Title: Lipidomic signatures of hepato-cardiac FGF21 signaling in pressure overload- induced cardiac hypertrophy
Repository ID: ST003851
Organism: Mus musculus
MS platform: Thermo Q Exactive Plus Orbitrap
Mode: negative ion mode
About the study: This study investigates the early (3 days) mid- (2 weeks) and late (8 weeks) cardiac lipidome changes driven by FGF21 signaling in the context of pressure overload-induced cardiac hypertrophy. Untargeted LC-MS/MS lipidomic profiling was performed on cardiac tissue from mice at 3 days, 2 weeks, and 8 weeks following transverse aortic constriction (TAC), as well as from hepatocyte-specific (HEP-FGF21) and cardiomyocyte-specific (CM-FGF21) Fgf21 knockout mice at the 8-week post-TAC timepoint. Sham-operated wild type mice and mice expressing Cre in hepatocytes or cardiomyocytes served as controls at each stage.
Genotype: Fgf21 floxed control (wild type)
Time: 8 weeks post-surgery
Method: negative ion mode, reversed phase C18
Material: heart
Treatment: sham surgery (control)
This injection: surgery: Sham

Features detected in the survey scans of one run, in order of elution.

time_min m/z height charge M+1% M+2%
8.81 198.941 3.6e5 - - -
8.81 200.939 2.4e5 - - -
8.81 792.578 1.3e5 - - -
8.81 234.929 1.0e5 - - -
8.81 172.889 8.1e4 - - -
8.81 206.972 7.4e4 - - -
8.81 262.995 7.2e4 - - -
8.81 601.031 7.0e4 - - -
8.82 770.572 3.4e5 - - -
8.82 979.523 2.4e5 1 62 27
8.82 944.570 2.3e5 1 62 -
8.82 163.886 1.8e5 - - -
8.82 236.930 1.3e5 - - -
8.82 305.023 1.0e5 - - -
8.82 469.030 9.5e4 - - -
8.83 778.541 2.0e5 1 61 -
8.83 405.017 8.4e4 - - -
8.83 235.109 7.2e4 - - -
8.83 163.888 6.6e4 - - -
8.83 279.233 6.5e4 - - -
8.83 625.050 6.0e4 - - -
8.84 978.523 1.6e5 - - -
8.84 157.884 1.6e5 - - -
8.84 333.018 8.6e4 - - -
8.84 230.931 8.5e4 - - -
8.84 419.033 7.8e4 - - -
8.84 356.999 7.3e4 - - -
8.84 487.021 7.0e4 - - -
8.84 249.016 6.0e4 - - -
8.85 898.581 1.3e5 - - -
8.85 820.565 1.3e5 1 63 -
8.85 786.545 7.3e4 - - -
8.86 291.008 1.0e5 - - -
8.86 233.930 1.0e5 - - -
8.86 742.633 7.6e4 - - -
8.86 800.561 6.9e4 - - -
8.86 245.004 6.5e4 - - -
8.86 265.011 6.2e4 - - -
8.87 164.894 3.7e5 - - -
8.87 164.888 1.3e5 - - -
